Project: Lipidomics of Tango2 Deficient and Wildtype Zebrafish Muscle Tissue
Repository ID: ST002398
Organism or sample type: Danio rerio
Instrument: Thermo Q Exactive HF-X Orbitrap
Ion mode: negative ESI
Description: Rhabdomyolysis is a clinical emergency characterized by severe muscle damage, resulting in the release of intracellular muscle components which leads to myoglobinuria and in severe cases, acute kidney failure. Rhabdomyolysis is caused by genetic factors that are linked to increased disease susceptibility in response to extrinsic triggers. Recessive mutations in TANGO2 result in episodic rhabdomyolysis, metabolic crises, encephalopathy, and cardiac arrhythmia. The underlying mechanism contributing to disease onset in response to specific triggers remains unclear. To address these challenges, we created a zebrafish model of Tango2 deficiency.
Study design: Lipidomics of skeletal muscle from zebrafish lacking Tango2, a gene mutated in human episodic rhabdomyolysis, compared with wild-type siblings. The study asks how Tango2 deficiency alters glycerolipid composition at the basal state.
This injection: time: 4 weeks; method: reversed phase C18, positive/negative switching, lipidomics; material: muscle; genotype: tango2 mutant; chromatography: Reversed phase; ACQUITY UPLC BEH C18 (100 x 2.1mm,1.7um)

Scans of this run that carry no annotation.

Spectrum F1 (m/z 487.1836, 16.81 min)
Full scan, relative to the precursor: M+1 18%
259.1068   100 | 73.0397   77 | 487.1845   57 | 426.9850   17 | 173.0583   14 | 60.9519   14 | 60.9548   11 | 417.1642   8 | 50.9242   6

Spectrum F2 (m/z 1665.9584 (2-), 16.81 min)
712.1566   100 | 292.9443   29 | 121.9762   27 | 361.1245   27 | 278.5490   25 | 164.0367   25 | 225.3526   25 | 121.2149   24 | 200.5338   24 | 438.6853   24

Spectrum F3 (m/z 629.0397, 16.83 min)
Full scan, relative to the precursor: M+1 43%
629.0394   100 | 609.0342   3 | 347.0096   1 | 376.9208   1 | 313.7064   1 | 307.0996   1

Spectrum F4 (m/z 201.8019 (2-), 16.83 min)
164.8356   100 | 201.8018   81 | 166.8327   30 | 159.8933   21 | 219.8456   2 | 219.0698   2 | 141.8666   1 | 160.8913   1

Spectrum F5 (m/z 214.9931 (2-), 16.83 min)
214.9935   100 | 125.8725   78 | 182.8591   68 | 194.9873   55 | 166.9928   29 | 219.0669   28 | 157.8628   27 | 128.9950   16 | 197.1182   14 | 153.1275   12

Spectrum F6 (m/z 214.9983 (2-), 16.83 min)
125.8723   100 | 182.8596   87 | 194.9877   79 | 166.9927   39 | 219.0682   32 | 157.8629   28 | 159.0420   16 | 128.9958   16 | 195.0064   16 | 60.5926   11

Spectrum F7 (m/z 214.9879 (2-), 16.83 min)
125.8725   100 | 182.8590   81 | 194.9874   69 | 166.9924   44 | 157.8624   26 | 219.0608   24 | 195.0070   17 | 128.9952   16 | 175.0012   11 | 60.5917   10

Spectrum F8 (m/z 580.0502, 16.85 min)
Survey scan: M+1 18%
580.0503   100 | 367.0355   9 | 559.0341   2 | 560.0444   2 | 491.0484   2 | 60.9462   1 | 347.0292   1 | 540.0349   1 | 368.2647   1 | 559.9349   1

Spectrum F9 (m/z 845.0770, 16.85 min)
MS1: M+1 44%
218.9519   100 | 845.0707   72 | 218.9770   43 | 78.9580   26 | 279.9274   26 | 517.7095   24 | 99.0694   22

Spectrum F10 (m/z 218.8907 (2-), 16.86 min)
174.9896   100 | 160.8416   77 | 198.9996   61 | 198.9816   56 | 178.9924   53 | 170.9880   36 | 190.9934   27 | 60.9462   26 | 175.0377   26 | 201.8352   19

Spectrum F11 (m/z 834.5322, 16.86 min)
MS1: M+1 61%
283.2640   100 | 152.9954   40 | 78.9581   38 | 60.9451   32 | 701.8721   14 | 701.7540   14 | 747.5106   12 | 330.8033   12 | 357.0593   11

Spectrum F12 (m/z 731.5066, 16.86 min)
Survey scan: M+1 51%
267.2686   100 | 78.9581   94 | 403.2617   88 | 60.9433   47 | 701.8301   31 | 421.2740   18 | 216.8723   18 | 291.2050   17 | 73.0886   15 | 211.2555   15

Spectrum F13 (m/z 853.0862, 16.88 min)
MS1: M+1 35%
853.0879   100 | 213.0141   22 | 60.9427   17 | 702.0378   13 | 275.2725   9 | 276.1259   9 | 90.0559   9 | 164.1911   9

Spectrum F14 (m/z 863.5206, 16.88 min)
218.9709   100 | 213.0153   75 | 218.9462   56 | 433.3899   48

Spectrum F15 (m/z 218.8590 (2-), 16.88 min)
160.8417   100 | 174.9896   84 | 198.9994   59 | 178.9922   54 | 170.9869   51 | 198.9815   45 | 60.9459   36 | 190.9923   29 | 175.0373   25 | 154.9917   23

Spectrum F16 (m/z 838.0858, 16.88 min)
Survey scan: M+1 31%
838.0811   100 | 152.9956   37 | 702.0891   32 | 283.2643   28 | 809.1777   21 | 134.9967   18

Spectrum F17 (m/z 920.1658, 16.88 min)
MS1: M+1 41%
702.1429   100 | 301.7102   86 | 920.1617   75 | 584.8181   41 | 408.7488   39

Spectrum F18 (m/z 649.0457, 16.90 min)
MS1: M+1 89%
649.0459   100 | 435.0238   20 | 629.0381   4 | 213.0143   2 | 387.0254   2 | 347.0126   2 | 580.0480   2 | 521.0231   1 | 367.0180   1 | 109.0260   1

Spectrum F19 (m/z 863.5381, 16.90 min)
702.3504   100 | 60.9444   100 | 213.0139   64 | 520.0096   52 | 356.3297   48 | 300.9283   47 | 111.9090   46 | 209.0544   45 | 244.0271   43 | 147.1728   42

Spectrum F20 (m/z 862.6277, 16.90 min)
60.9446   100 | 213.0146   87 | 702.1509   67 | 60.9476   61 | 702.0314   59 | 732.4418   49 | 491.9834   49 | 92.9508   42

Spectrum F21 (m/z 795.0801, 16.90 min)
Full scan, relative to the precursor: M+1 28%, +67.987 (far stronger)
795.0770   100 | 60.9433   49 | 78.9577   38 | 702.1418   27 | 213.0131   21 | 289.7769   19 | 78.0155   18 | 499.1978   17

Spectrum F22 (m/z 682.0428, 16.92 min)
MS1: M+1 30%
453.0338   100 | 682.0427   49 | 213.0143   38 | 215.8842   20 | 143.0105   19 | 215.9100   8 | 650.0515   7 | 229.0090   5 | 239.0108   5 | 148.1543   3

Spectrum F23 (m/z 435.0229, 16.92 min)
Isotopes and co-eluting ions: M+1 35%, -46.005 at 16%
435.0232   100 | 327.0067   3 | 415.0210   2 | 347.0133   2 | 152.9948   1 | 60.9521   1 | 301.7111   1 | 394.9976   1 | 307.0005   1 | 60.9489   1

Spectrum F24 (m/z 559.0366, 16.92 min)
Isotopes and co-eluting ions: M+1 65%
559.0361   100 | 215.1908   18 | 539.0258   2 | 451.0222   2 | 373.3928   1 | 556.2079   1 | 253.2526   1 | 208.9964   1 | 246.1114   1

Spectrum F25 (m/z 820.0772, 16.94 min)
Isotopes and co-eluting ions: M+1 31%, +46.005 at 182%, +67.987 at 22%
820.0759   100 | 78.9577   13 | 232.7640   12 | 101.8548   11 | 187.7958   11 | 524.9561   11 | 373.9126   11 | 468.9005   10 | 133.1587   10

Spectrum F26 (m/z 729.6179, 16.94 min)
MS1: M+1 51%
78.9580   100 | 265.2552   58 | 401.2462   53 | 515.1783   32 | 225.0455   26

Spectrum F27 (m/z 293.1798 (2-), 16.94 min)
293.1798   100 | 96.9591   47 | 252.9895   7 | 272.9966   4 | 60.9525   3 | 92.9944   2 | 193.1596   2 | 244.9822   2 | 264.9904   1 | 249.1501   1

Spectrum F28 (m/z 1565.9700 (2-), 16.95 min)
301.7077   100 | 710.6553   68 | 964.3646   26 | 1359.5087   26 | 1164.8141   26 | 423.7717   25 | 329.7148   23 | 117.1170   22 | 151.4430   22 | 406.4775   21

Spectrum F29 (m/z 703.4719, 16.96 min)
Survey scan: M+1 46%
375.2307   100 | 78.9581   98 | 239.2393   92 | 60.9424   31 | 60.9455   19 | 152.9951   17 | 69.9718   13 | 134.0165   13

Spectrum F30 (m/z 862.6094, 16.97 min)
215.2652   100 | 213.0129   26 | 603.7085   25 | 768.3496   24 | 372.8066   23 | 288.1199   23 | 151.0037   22

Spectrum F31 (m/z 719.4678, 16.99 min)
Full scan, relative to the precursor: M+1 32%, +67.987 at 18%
255.2333   100 | 152.9953   58 | 78.9580   45 | 60.9463   25 | 281.2465   13 | 701.2192   12 | 253.2562   12 | 122.9990   10 | 269.2608   9 | 199.9381   8

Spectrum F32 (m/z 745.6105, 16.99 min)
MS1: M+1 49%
281.2498   100 | 152.9952   52 | 78.9580   41 | 284.9697   15 | 124.1112   14

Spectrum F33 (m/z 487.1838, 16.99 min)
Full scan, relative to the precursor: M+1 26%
259.1070   100 | 73.0397   98 | 215.0322   68 | 487.1854   62 | 215.0589   55 | 60.9321   23 | 85.0396   14 | 116.9281   10 | 173.0571   10 | 296.7081   10

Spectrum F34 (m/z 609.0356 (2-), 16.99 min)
609.0340   100 | 301.6547   7 | 60.9477   7 | 60.9446   5 | 127.7205   4 | 182.5919   3 | 92.2751   3 | 436.4734   3 | 63.0109   3 | 76.1368   3

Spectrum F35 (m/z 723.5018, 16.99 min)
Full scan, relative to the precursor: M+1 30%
283.2647   100 | 152.9954   52 | 78.9582   47 | 60.9420   39 | 702.7509   17 | 595.9957   15 | 282.2534   14

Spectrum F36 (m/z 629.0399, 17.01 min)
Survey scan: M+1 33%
629.0397   100 | 609.0323   2 | 521.0225   2 | 481.0164   1 | 540.0380   1 | 472.0421   1 | 452.0277   1 | 463.4706   1 | 614.6578   1 | 555.7607   1

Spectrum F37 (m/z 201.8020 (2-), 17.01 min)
164.8357   100 | 201.8019   84 | 166.8327   30 | 159.8933   23 | 219.8456   2 | 141.8675   2 | 160.8925   1

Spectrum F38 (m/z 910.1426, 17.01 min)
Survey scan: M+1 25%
219.0551   100 | 219.0797   76 | 910.1475   56 | 203.8858   51 | 762.0663   44 | 99.0021   42 | 200.9465   39 | 219.0936   39

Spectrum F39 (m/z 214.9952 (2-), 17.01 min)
214.9937   100 | 125.8723   98 | 194.9877   67 | 182.8586   49 | 166.9930   37 | 219.0538   32 | 157.8626   28 | 128.9951   19 | 159.0417   14 | 195.0062   13

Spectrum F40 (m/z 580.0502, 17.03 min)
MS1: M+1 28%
580.0503   100 | 367.0355   9 | 560.0387   2 | 559.0351   2 | 60.9473   1 | 491.0444   1 | 347.0275   1 | 572.0374   1 | 366.0883   1 | 86.0337   1

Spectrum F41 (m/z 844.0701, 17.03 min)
219.0542   100 | 249.7815   30 | 629.7177   28 | 133.9368   25 | 88.9880   23

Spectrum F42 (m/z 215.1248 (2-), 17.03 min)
125.8724   100 | 182.8596   52 | 194.9876   48 | 157.8628   31 | 166.9922   23 | 219.0620   22 | 195.0069   13 | 116.9949   10 | 128.9948   10 | 159.0433   9

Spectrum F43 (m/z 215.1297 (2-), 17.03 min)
125.8725   100 | 194.9878   57 | 182.8594   48 | 157.8630   30 | 166.9920   29 | 215.1294   22 | 195.0066   17 | 128.9956   15 | 60.9461   11 | 159.0433   9

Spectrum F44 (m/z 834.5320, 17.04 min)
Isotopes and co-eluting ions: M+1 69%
283.2658   100 | 152.9951   54 | 60.9424   34 | 78.9580   30 | 701.7749   23 | 142.8976   14 | 87.9293   12

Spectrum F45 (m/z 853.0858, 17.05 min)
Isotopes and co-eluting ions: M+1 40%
853.0873   100 | 60.9466   24 | 213.0152   18 | 702.7508   18 | 744.7218   12 | 598.2272   10 | 77.0913   9 | 439.3559   8 | 281.7725   8

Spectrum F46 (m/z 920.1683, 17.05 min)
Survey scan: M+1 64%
920.1721   100 | 702.3992   74 | 443.2374   47 | 389.9861   47 | 459.5581   44 | 191.2303   43

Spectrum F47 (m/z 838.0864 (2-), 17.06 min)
838.0860   100 | 218.9568   58 | 283.2643   52 | 152.9953   36 | 60.5982   23 | 176.7683   20 | 256.2489   19 | 211.6888   19 | 574.9118   18 | 105.3561   18

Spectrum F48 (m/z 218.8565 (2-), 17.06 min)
216.9758   100 | 174.9891   98 | 160.8416   79 | 178.9926   71 | 198.9811   69 | 198.9996   62 | 170.9872   48 | 132.9899   33 | 190.9923   31 | 129.8664   28

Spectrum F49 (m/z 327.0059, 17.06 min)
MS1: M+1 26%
327.0055   100 | 307.0004   27 | 216.9620   11 | 286.9912   10 | 301.7017   2 | 278.9875   2 | 130.8441   1

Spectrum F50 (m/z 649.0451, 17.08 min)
649.0460   100 | 435.0217   18 | 629.0369   3 | 213.0149   3 | 580.0482   3 | 387.0254   3 | 60.9431   3 | 347.0123   3 | 327.0053   2 | 541.0324   2

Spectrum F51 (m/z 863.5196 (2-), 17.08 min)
218.6295   100 | 213.0162   22 | 198.2590   22 | 652.9861   21 | 279.7518   20 | 198.4553   19 | 122.1887   18 | 70.9147   18 | 60.6082   17

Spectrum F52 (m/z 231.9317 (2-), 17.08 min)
99.9249   100 | 175.9415   91 | 115.9199   71 | 187.9415   64 | 186.9339   54 | 116.9276   50 | 143.9516   48 | 100.9326   39 | 142.9435   35 | 84.9376   30

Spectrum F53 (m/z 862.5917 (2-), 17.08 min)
301.6570   100 | 213.0154   58 | 60.9448   53 | 701.9703   49 | 60.9480   47 | 442.9139   42 | 219.1922   40 | 766.4030   37 | 454.9969   35 | 93.0713   34

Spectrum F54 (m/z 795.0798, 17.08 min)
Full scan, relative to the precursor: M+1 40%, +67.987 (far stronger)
795.0752   100 | 60.9413   39 | 701.9564   35 | 60.9446   28 | 78.9580   24 | 132.1213   23 | 78.1041   21 | 314.0806   20

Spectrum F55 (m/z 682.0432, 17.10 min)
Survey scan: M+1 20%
453.0340   100 | 682.0439   64 | 213.0144   41 | 215.8938   27 | 143.0106   20 | 650.0518   9 | 239.0115   5 | 229.0092   4 | 257.0260   3 | 86.9217   2

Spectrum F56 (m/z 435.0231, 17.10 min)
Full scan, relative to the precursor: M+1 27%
435.0233   100 | 415.0182   3 | 347.0138   3 | 327.0050   2 | 152.9953   1 | 60.9462   1 | 307.0002   1 | 367.0117   1 | 395.0035   1 | 354.9838   1

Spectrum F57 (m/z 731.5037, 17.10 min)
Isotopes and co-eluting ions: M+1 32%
78.9581   100 | 403.2630   73 | 267.2700   55 | 60.9412   30 | 701.2779   19 | 632.8192   15 | 119.8639   14 | 421.2746   14 | 160.1424   13 | 572.0200   13

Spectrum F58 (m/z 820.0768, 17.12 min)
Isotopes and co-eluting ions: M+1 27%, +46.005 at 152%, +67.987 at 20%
215.2984   100 | 820.0773   67 | 60.8556   15 | 301.6532   14 | 60.8589   9 | 284.5367   7 | 215.2772   7 | 129.5955   7 | 78.9580   7 | 62.8566   7

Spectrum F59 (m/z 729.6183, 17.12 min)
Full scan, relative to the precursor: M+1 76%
218.0891   100 | 218.0618   86 | 78.9581   76 | 401.2473   61 | 265.2546   41 | 708.1047   31 | 90.8982   28 | 541.0068   26 | 251.1642   26 | 128.8761   25

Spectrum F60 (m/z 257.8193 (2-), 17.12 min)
221.8424   100 | 219.8455   45 | 217.2356   5 | 257.8211   2 | 60.6647   2 | 217.2616   2 | 219.8202   2 | 203.8317   1 | 163.8900   1
